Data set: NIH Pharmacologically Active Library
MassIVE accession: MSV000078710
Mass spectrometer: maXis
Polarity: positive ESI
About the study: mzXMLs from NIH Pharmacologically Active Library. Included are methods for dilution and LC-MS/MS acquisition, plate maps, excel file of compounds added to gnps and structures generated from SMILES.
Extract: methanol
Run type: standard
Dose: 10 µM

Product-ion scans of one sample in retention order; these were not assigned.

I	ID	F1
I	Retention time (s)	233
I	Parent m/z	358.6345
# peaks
106.0680: 505
107.9680: 526
109.0710: 473
115.0220: 526
119.0808: 623
130.0900: 612
144.0859: 548
146.0636: 580
147.0732: 494
156.0572: 612
160.0415: 505
163.0634: 494
175.0929: 483
178.1054: 559
185.0701: 601
200.0360: 999
255.9977: 505
322.1234: 483

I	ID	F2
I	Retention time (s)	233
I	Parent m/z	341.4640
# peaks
106.0646: 526
114.0383: 999
115.0418: 272
123.1173: 229
128.0542: 440
130.0651: 430
146.0624: 225
157.0808: 239
160.0439: 922
163.0838: 229
169.0768: 258
174.0566: 459
182.0930: 225
182.9939: 301
191.0252: 220
214.0727: 272
259.0697: 435
287.8351: 253

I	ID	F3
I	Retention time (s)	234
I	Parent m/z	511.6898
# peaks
106.0665: 939
111.0588: 323
114.0372: 934
145.0791: 267
146.0583: 934
160.0435: 999
173.0722: 363
174.0648: 303
175.0845: 348
186.0842: 303
191.0864: 802
204.9270: 303
217.0591: 424
233.2793: 267
259.0631: 368
279.1148: 389
291.0824: 358
333.0868: 383

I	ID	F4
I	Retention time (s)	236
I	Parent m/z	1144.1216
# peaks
103.0598: 148
126.8754: 136
223.0945: 999
281.0548: 101
365.1242: 130
433.7854: 116
527.7688: 116
533.7571: 142
559.9633: 142
603.7490: 116
677.0621: 101
809.6027: 119
900.0154: 116
928.7035: 127
938.6894: 101
943.9896: 162
1012.2185: 113
1027.7406: 98

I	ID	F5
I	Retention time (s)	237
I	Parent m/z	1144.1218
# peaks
84.9349: 165
175.0323: 165
221.1452: 214
222.1526: 210
223.0928: 999
224.0985: 210
228.8953: 245
433.0974: 165
524.7507: 205
591.1395: 232
657.2551: 232
659.6810: 174
709.8636: 187
887.4310: 187
921.2277: 214
935.3200: 178
944.0154: 165
944.4236: 183

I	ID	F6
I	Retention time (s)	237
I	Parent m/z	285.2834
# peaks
56.9988: 234
97.0658: 110
140.9756: 289
146.9935: 351
147.9676: 234
152.0652: 207
156.0970: 379
157.0708: 276
160.0430: 303
169.0932: 138
171.0997: 255
183.9968: 475
184.1100: 262
185.1202: 999
194.9235: 207
198.1237: 179
228.0920: 179
228.1281: 186

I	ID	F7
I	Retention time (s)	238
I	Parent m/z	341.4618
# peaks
91.0552: 138
106.0665: 619
107.0635: 127
114.0383: 875
118.0655: 146
128.0556: 164
130.0683: 130
132.0797: 138
146.0598: 114
160.0448: 999
163.0844: 103
173.0709: 251
174.0609: 256
175.0871: 280
192.0595: 106
201.0646: 148
213.0659: 227
279.1164: 133

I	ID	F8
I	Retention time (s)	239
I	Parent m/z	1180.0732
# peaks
123.0774: 536
173.0421: 340
219.0753: 515
259.0585: 999
259.1359: 391
260.0496: 669
277.0651: 330
592.7424: 350
682.7446: 319
770.2092: 391
791.6440: 505
936.0142: 340
943.9584: 402
945.0355: 463
962.4484: 381
968.3478: 360
974.6878: 381
987.2985: 391

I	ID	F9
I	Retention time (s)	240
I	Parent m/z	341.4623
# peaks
91.0563: 84
106.0655: 541
114.0380: 999
115.0409: 91
118.0660: 190
128.0514: 133
130.0671: 165
132.0823: 146
134.0609: 117
142.0327: 83
145.0780: 109
146.0592: 83
157.0743: 82
158.0564: 107
160.0425: 770
173.0714: 103
201.0673: 124
259.0687: 82

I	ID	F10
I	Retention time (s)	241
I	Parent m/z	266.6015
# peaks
95.0736: 150
105.0683: 259
118.0650: 169
120.0798: 279
130.0687: 180
131.0744: 215
134.0614: 263
136.0749: 298
144.0805: 172
146.0975: 397
158.9771: 999
160.9732: 555
174.0930: 198
177.1021: 212
178.1050: 175
189.1396: 347
192.1023: 289
217.1331: 175

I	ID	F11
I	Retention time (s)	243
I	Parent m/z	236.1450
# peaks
123.1175: 431
124.1130: 442
128.0666: 273
131.0045: 547
134.9450: 547
135.1208: 505
136.0524: 536
136.9174: 421
137.0479: 326
138.0469: 379
142.1247: 999
143.1227: 579
144.0934: 53
150.9632: 400
197.0555: 400
200.9524: 315
222.0493: 431

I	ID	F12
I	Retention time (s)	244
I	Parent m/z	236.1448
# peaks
117.0008: 169
124.1154: 221
136.0547: 197
141.0680: 152
141.1792: 44
142.1230: 999
142.9393: 241
158.1530: 189
168.9797: 160
195.0878: 120
218.1428: 152
223.1360: 52

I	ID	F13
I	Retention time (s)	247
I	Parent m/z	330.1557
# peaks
105.9078: 231
109.0419: 348
109.0669: 227
112.9947: 214
123.0623: 294
135.0598: 281
146.0564: 239
147.0641: 399
148.0717: 323
151.0435: 357
160.9729: 676
163.0915: 378
164.0857: 273
175.0903: 264
192.1180: 999
193.1194: 323
229.9444: 231
234.1525: 248

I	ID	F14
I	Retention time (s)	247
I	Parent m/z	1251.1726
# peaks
149.0590: 75
161.8104: 122
163.1016: 83
175.1087: 92
192.1111: 138
195.1236: 81
209.1164: 66
264.8848: 92
323.9765: 72
330.0409: 77
330.1485: 999
331.1498: 234
332.1631: 115
370.1576: 68
897.9623: 70
943.9773: 94
1002.0934: 85
1045.1493: 85

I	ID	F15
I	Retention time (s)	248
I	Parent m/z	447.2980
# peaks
133.9685: 179
147.1141: 205
160.0455: 226
161.0618: 213
176.0712: 171
178.0973: 218
202.0990: 184
223.8198: 196
265.1763: 192
331.2277: 179
336.9463: 235
345.8935: 196
359.2455: 205
366.0411: 166
377.9753: 230
428.1341: 222
429.9221: 188
447.2924: 999

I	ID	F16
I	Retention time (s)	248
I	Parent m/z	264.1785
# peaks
95.0747: 230
117.0708: 175
120.0810: 303
122.9992: 170
133.0882: 138
134.0607: 188
135.0660: 143
136.0777: 244
146.0974: 638
158.9766: 999
160.9749: 246
162.0893: 140
174.0906: 262
177.1021: 249
186.9690: 142
189.1387: 159
192.1000: 242
217.1337: 199

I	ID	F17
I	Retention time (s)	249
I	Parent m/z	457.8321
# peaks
83.8761: 227
106.0669: 726
114.0396: 515
127.0278: 247
146.0600: 242
153.0706: 257
157.0907: 272
160.0432: 999
173.0735: 227
175.0691: 237
185.0674: 237
206.1052: 348
217.0707: 298
240.1134: 237
287.0832: 252
290.0958: 242
308.1241: 232
326.1401: 232

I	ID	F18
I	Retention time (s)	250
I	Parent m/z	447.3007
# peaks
128.0538: 999
130.0673: 736
131.0224: 683
156.1044: 999
160.0430: 754
167.0034: 841
172.0278: 806
175.0801: 613
191.0939: 876
201.0620: 648
213.0576: 666
231.2197: 788
241.0797: 701
288.8760: 806
341.2387: 911
359.2305: 718
363.0771: 718
364.1246: 841

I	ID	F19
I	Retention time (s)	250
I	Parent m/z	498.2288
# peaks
91.1147: 275
111.0902: 377
122.9670: 275
177.1054: 321
177.1531: 311
192.1464: 296
217.1400: 459
219.1476: 999
220.1518: 387
222.0440: 316
232.1316: 341
235.1432: 652
236.1454: 464
278.0746: 296
423.1332: 449
425.1157: 377
451.1542: 296
496.2106: 525

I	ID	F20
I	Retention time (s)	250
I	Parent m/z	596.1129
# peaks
106.0676: 196
125.1082: 214
133.9823: 192
160.0415: 219
175.0823: 308
176.0898: 196
217.1339: 999
228.1792: 272
240.0332: 192
306.1172: 254
307.1140: 201
308.0716: 446
310.0690: 205
327.0214: 210
363.1378: 219
366.7879: 187
479.1727: 254
493.1872: 277

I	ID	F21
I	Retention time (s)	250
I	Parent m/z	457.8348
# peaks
60.9617: 144
85.9430: 165
94.9151: 135
114.0368: 366
132.0793: 230
160.0425: 999
174.0739: 217
186.9077: 154
191.0807: 219
197.0801: 154
201.0625: 276
213.0605: 208
234.0794: 141
268.0687: 165
278.1228: 138
308.1228: 138
324.1386: 160
333.0960: 281

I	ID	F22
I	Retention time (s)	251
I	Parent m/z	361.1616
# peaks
65.9210: 173
113.8680: 180
114.0410: 260
160.0431: 523
161.0431: 198
163.1245: 216
185.0756: 180
213.0652: 209
215.0687: 180
257.0693: 263
276.0953: 198
280.7545: 188
283.0865: 296
297.1683: 188
317.9471: 209
343.1438: 999
344.1457: 371
361.1573: 444

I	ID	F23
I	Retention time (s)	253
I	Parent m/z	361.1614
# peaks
66.8990: 144
106.0674: 252
114.0368: 212
115.0380: 147
160.0424: 553
175.0658: 155
189.0444: 134
189.0855: 152
200.0503: 134
201.0680: 150
246.0809: 134
257.0665: 262
262.0872: 173
271.0880: 170
284.0995: 163
343.1465: 999
344.1585: 273
361.1579: 579

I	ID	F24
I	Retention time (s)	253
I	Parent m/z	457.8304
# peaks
106.0666: 459
114.0386: 525
115.0430: 154
128.0543: 142
142.0305: 176
143.0677: 116
160.0437: 999
161.0470: 128
163.0853: 125
174.0598: 237
175.0874: 164
200.0418: 139
201.0656: 300
241.0563: 119
248.1113: 127
255.1243: 133
324.1355: 161
333.0872: 364

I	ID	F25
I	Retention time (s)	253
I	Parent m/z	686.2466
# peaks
106.0670: 361
114.0353: 485
159.9299: 207
160.0430: 999
172.0462: 253
173.0697: 236
192.0804: 224
200.0362: 228
219.0637: 398
324.1305: 440
325.1346: 216
333.0910: 348
334.0941: 406
381.1633: 377
388.3620: 211
515.2250: 253
540.2096: 232
541.2047: 299

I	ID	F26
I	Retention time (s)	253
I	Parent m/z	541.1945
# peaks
106.0672: 466
114.0372: 570
140.1465: 331
157.0809: 313
160.0435: 999
174.0612: 313
175.0904: 313
182.9644: 441
187.0902: 282
200.0278: 313
211.1505: 294
217.0697: 386
331.2752: 306
333.0896: 613
386.4777: 319
435.0716: 306
497.6637: 362
525.9464: 294

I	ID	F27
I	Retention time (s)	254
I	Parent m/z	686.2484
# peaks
106.0650: 257
114.0381: 353
128.0506: 223
151.0847: 190
160.0416: 592
162.0371: 253
163.0822: 223
174.0556: 232
255.1074: 169
259.0780: 263
279.1150: 471
287.0876: 290
305.0853: 181
307.1166: 175
324.1414: 302
333.0895: 999
334.0944: 281
382.1472: 193

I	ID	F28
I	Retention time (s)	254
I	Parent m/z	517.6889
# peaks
106.0643: 999
150.9702: 580
157.8351: 601
160.0407: 827
163.0076: 730
166.0173: 559
173.0684: 730
175.0851: 967
191.0838: 612
200.0391: 537
202.1048: 591
213.0693: 870
259.0646: 687
259.0838: 601
260.0836: 548
261.1343: 591
267.1507: 698
333.0994: 827

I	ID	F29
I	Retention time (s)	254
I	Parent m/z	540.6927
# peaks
60.8933: 284
106.0636: 999
114.0349: 323
160.0438: 925
164.0919: 269
191.0610: 284
201.0646: 455
206.1654: 240
218.0279: 362
235.9070: 274
245.9403: 250
256.1124: 255
259.0736: 353
324.1486: 411
333.0888: 593
333.1122: 387
335.0787: 274
395.4803: 279

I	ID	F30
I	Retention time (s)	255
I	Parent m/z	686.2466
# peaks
106.0657: 430
114.0378: 174
146.0609: 125
160.0432: 999
161.0434: 135
173.0676: 130
174.0627: 235
191.0815: 438
192.0912: 143
201.0612: 226
208.1090: 143
213.0642: 232
307.1126: 314
322.0914: 112
324.1371: 376
333.0914: 458
334.0913: 235
364.1370: 153

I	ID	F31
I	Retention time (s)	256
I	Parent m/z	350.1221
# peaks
71.0809: 294
106.0658: 999
107.0600: 284
114.0374: 969
116.0339: 325
123.0311: 309
124.8413: 269
129.0592: 264
130.0605: 375
143.0652: 264
154.0672: 264
160.0431: 943
161.1806: 259
173.0732: 269
174.0778: 416
194.8957: 269
214.0611: 533
237.1068: 279

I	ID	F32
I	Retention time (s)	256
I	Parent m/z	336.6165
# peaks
84.9275: 436
105.0365: 999
106.0636: 531
114.0380: 753
115.0199: 389
130.0628: 420
131.0566: 341
143.0581: 389
147.0322: 389
148.0741: 389
160.0438: 389
161.0417: 412
174.0659: 349
189.0662: 507
234.0277: 452
239.0692: 341
283.8880: 420
285.1771: 373

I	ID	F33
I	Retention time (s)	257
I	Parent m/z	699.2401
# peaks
108.0714: 261
114.0368: 267
130.0651: 267
159.0651: 261
160.0447: 999
160.0757: 256
201.0611: 273
202.0735: 343
227.1252: 244
241.0550: 261
259.0718: 290
324.1360: 314
333.0889: 679
381.1589: 261
398.1813: 256
435.7855: 308
438.1444: 314
542.1954: 314

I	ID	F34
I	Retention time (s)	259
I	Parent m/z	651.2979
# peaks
133.0600: 243
151.0874: 228
189.0550: 228
190.0628: 440
221.0845: 999
229.0968: 233
244.8923: 269
245.9087: 228
253.1458: 217
266.1265: 274
287.0654: 228
348.1512: 223
363.1663: 228
381.1778: 233
395.2023: 523
396.1904: 243
413.2002: 719
460.1902: 248

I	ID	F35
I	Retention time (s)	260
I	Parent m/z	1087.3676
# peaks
241.7970: 34
242.1373: 281
243.1402: 79
252.0355: 34
325.9674: 34
331.7493: 38
351.6992: 38
461.5148: 33
478.2447: 43
507.2993: 34
554.1677: 999
555.1701: 514
556.1651: 747
556.9258: 35
557.1718: 234
558.1599: 196
559.1609: 60
1065.5015: 32

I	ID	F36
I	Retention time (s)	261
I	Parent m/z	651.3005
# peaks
114.0401: 178
118.0827: 288
160.0732: 220
175.0396: 220
214.0901: 223
220.9055: 170
221.0234: 174
221.0791: 999
354.8606: 197
363.1655: 401
381.1810: 310
395.1907: 303
413.2079: 375
414.2136: 170
511.1127: 170
544.7473: 204
633.2653: 170
635.2819: 170

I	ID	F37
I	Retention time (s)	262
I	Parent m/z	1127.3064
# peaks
207.1352: 284
217.1322: 354
218.1336: 309
219.1430: 335
310.0718: 297
381.1588: 309
497.0107: 271
534.1616: 335
586.6911: 271
592.0839: 335
592.1899: 303
594.1122: 967
595.1024: 412
596.1022: 999
597.1143: 387
598.1016: 619
599.1210: 309
853.9633: 309

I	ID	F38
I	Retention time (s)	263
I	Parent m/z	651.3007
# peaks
54.0610: 274
58.0874: 226
130.0424: 255
162.0510: 240
190.0636: 331
221.0780: 999
222.0840: 250
228.1252: 226
245.1200: 331
264.1273: 240
336.0922: 307
363.1682: 245
364.1695: 230
381.1862: 423
395.1868: 250
396.1948: 288
562.6415: 259
633.2855: 365

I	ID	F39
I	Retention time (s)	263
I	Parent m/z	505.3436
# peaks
123.0267: 593
128.9462: 781
194.0936: 671
215.1311: 593
216.0809: 999
260.0771: 781
273.8972: 593
305.1813: 608
309.7740: 812
322.3700: 843
328.1634: 781
331.1844: 640
358.2091: 874
371.1462: 640
389.2447: 546
427.0631: 562
435.0671: 608
443.1580: 577

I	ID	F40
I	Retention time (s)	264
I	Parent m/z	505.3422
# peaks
114.0359: 999
160.0481: 883
191.0913: 922
202.0538: 826
213.0577: 749
251.9285: 999
259.0671: 865
263.0966: 711
265.2380: 903
325.8241: 883
334.8164: 922
374.8094: 922
406.8221: 903
408.2043: 807
450.3051: 807
464.0201: 730
477.8538: 826
503.3405: 749

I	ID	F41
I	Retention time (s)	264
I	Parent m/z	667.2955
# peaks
162.0916: 198
178.0629: 198
190.0610: 491
193.0829: 177
205.2206: 271
206.0654: 172
221.0814: 999
222.0815: 181
237.1313: 202
254.1377: 172
272.1346: 185
429.2170: 172
483.0363: 177
495.2688: 185
497.2640: 185
534.7416: 211
610.9888: 233
636.2508: 190

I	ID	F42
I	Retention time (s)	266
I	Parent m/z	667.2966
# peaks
91.0558: 163
130.0537: 144
160.0430: 128
178.0496: 128
179.0629: 128
190.0624: 254
191.0334: 131
191.0669: 142
193.0820: 208
206.0567: 208
221.0815: 999
222.0843: 377
253.8971: 155
293.9110: 128
412.1665: 184
429.2051: 222
474.2122: 147
489.7695: 134

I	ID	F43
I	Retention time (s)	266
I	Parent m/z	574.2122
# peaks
92.9668: 168
106.0650: 195
114.0373: 247
117.9662: 183
124.0708: 168
160.0421: 999
173.0683: 266
174.0552: 232
185.0737: 244
189.0711: 226
201.0725: 189
210.8237: 180
216.0721: 168
324.1380: 269
333.0835: 220
333.0911: 254
486.2171: 168
542.1862: 186

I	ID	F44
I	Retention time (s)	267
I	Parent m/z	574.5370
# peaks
106.0653: 289
114.0382: 390
160.0441: 999
161.0492: 336
173.0714: 282
174.0605: 320
201.0671: 349
202.0679: 222
217.0386: 247
259.0760: 323
260.0772: 250
307.1071: 339
324.1416: 311
325.1382: 216
333.0890: 552
334.0981: 282
335.1114: 285
381.1566: 250

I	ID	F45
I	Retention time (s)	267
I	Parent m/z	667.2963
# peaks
44.9341: 565
162.0582: 510
182.0904: 554
190.0594: 999
191.0582: 467
204.0873: 532
221.0799: 901
221.1156: 565
222.0842: 662
236.1424: 586
252.1591: 554
254.1382: 739
333.0233: 532
374.1199: 489
383.1276: 489
430.1864: 554
474.2234: 532
539.0672: 489

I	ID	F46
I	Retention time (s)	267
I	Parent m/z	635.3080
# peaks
117.0782: 177
144.9305: 234
158.9572: 185
160.0442: 214
202.0708: 193
217.0650: 193
221.0801: 999
222.0785: 322
226.9573: 230
247.1465: 181
265.1278: 189
293.1711: 181
319.1406: 181
333.0925: 197
357.1401: 173
365.1815: 342
395.1728: 201
397.2209: 173

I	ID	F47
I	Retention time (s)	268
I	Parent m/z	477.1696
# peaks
106.0643: 293
114.0364: 999
116.0310: 122
118.0687: 212
132.0450: 134
160.0432: 812
163.0862: 168
173.0721: 173
187.0547: 157
191.0797: 189
217.0646: 136
218.0249: 166
250.1771: 143
255.1069: 152
259.0737: 215
333.0774: 215
334.0957: 224
365.1470: 145

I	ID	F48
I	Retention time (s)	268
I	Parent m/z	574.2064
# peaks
106.0662: 226
107.0680: 73
114.0383: 361
160.0424: 999
162.0381: 116
173.0694: 134
174.0604: 130
191.0829: 105
201.0672: 188
241.0571: 108
259.0724: 137
279.1124: 83
306.1234: 75
307.1126: 91
324.1380: 132
333.0928: 335
334.0953: 120
381.1578: 81

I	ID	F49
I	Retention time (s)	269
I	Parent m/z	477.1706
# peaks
106.0659: 751
114.0387: 757
118.0670: 175
142.0340: 444
145.0768: 231
146.0613: 187
160.0455: 999
161.0436: 181
162.0407: 263
163.0891: 257
173.0741: 362
190.1708: 190
200.0430: 178
213.0650: 260
250.1822: 260
259.0709: 441
288.1055: 251
475.3296: 184

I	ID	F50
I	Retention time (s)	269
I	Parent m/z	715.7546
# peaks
106.0596: 247
114.0423: 469
129.0661: 268
143.0344: 278
160.0429: 999
174.0592: 252
200.0396: 258
201.0847: 263
211.0638: 242
217.0618: 422
248.1082: 263
260.1383: 258
278.9103: 247
299.0929: 252
334.0920: 453
350.1402: 247
483.1787: 258
532.2136: 252

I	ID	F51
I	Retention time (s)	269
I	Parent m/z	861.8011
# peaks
106.0687: 875
114.0402: 266
160.0412: 999
163.0865: 307
191.0890: 284
200.7829: 266
201.0641: 408
217.0641: 463
259.0699: 371
324.1359: 504
333.0857: 953
350.1097: 270
381.1629: 390
514.2188: 385
515.2161: 454
541.2051: 280
572.2162: 339
704.2798: 302

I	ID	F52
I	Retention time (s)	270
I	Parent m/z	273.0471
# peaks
91.0430: 147
92.8709: 127
126.0116: 258
127.0242: 136
130.0311: 215
147.0732: 116
154.0686: 184
164.0486: 118
164.1455: 122
170.1016: 118
176.9361: 116
181.0737: 224
182.0842: 125
194.0839: 333
200.0193: 122
237.0653: 227
238.0744: 999
239.0745: 159

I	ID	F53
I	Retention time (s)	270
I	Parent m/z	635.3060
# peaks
160.0443: 100
163.0737: 85
174.0901: 244
175.0944: 108
190.0624: 236
193.0865: 81
206.0607: 89
221.0800: 999
222.0850: 193
236.1374: 104
350.1116: 85
362.1147: 75
365.1809: 130
397.2071: 199
398.2132: 86
416.2298: 76
474.2259: 84
635.3036: 137

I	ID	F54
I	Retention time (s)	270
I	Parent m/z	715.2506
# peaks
134.0584: 333
160.0482: 705
162.0460: 372
173.0710: 395
176.9625: 387
223.1060: 503
248.0987: 341
249.0934: 356
315.0968: 356
333.0836: 999
334.1244: 380
365.1328: 341
366.9978: 341
375.2141: 364
393.1617: 341
424.1358: 356
424.8329: 387
677.9844: 333

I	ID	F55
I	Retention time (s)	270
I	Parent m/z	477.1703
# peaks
106.0645: 915
114.0362: 733
116.0575: 266
118.0654: 210
148.1033: 258
160.0436: 999
172.0435: 246
186.0734: 214
194.0996: 226
201.0339: 342
201.0659: 346
203.0878: 242
206.0768: 294
208.1016: 238
213.0708: 322
218.0304: 210
250.1777: 330
320.1086: 250

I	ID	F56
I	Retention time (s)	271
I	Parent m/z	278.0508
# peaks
123.0251: 999
123.0459: 90
124.0265: 233
133.0464: 146
140.0508: 134
150.9995: 118
151.9426: 128
155.0495: 149
165.9967: 103
173.0500: 131
181.0873: 96
182.0084: 146
199.9010: 128
202.0085: 96
215.0494: 125
242.0139: 115
247.1152: 128
260.1382: 118

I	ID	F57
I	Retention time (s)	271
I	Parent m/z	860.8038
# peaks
106.0628: 469
156.9461: 281
160.0469: 795
174.0541: 276
202.0736: 281
259.0748: 309
292.1462: 348
308.1124: 287
324.1424: 718
333.0893: 999
381.1508: 613
471.1944: 292
483.1839: 287
514.2105: 331
515.1976: 441
526.5121: 287
540.1838: 447
541.1808: 353

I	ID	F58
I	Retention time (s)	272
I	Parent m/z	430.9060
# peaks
79.0004: 286
107.0147: 226
108.0735: 301
114.0364: 999
114.0933: 256
114.1103: 231
159.1178: 246
160.0426: 622
162.0434: 241
162.9974: 246
163.0813: 387
174.0583: 472
175.0877: 412
183.0155: 236
186.0652: 256
227.1403: 271
259.0695: 256
333.0815: 231

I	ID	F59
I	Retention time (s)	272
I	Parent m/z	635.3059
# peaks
114.0364: 80
160.0441: 65
174.0910: 418
178.0614: 54
190.0634: 184
191.0373: 69
191.0677: 82
192.1060: 61
193.0854: 148
194.0961: 68
206.0577: 86
215.1201: 52
221.0806: 999
222.0835: 113
236.1264: 66
365.1842: 112
397.2111: 135
398.2159: 56

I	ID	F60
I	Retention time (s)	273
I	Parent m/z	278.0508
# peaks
55.9295: 159
95.0299: 418
96.0294: 143
101.0752: 187
105.0718: 187
108.0207: 287
123.0242: 999
124.0304: 147
137.0177: 187
158.0401: 159
163.0558: 187
167.0317: 139
168.9328: 147
173.0290: 155
180.9234: 151
182.0098: 267
186.0489: 167
235.1342: 167
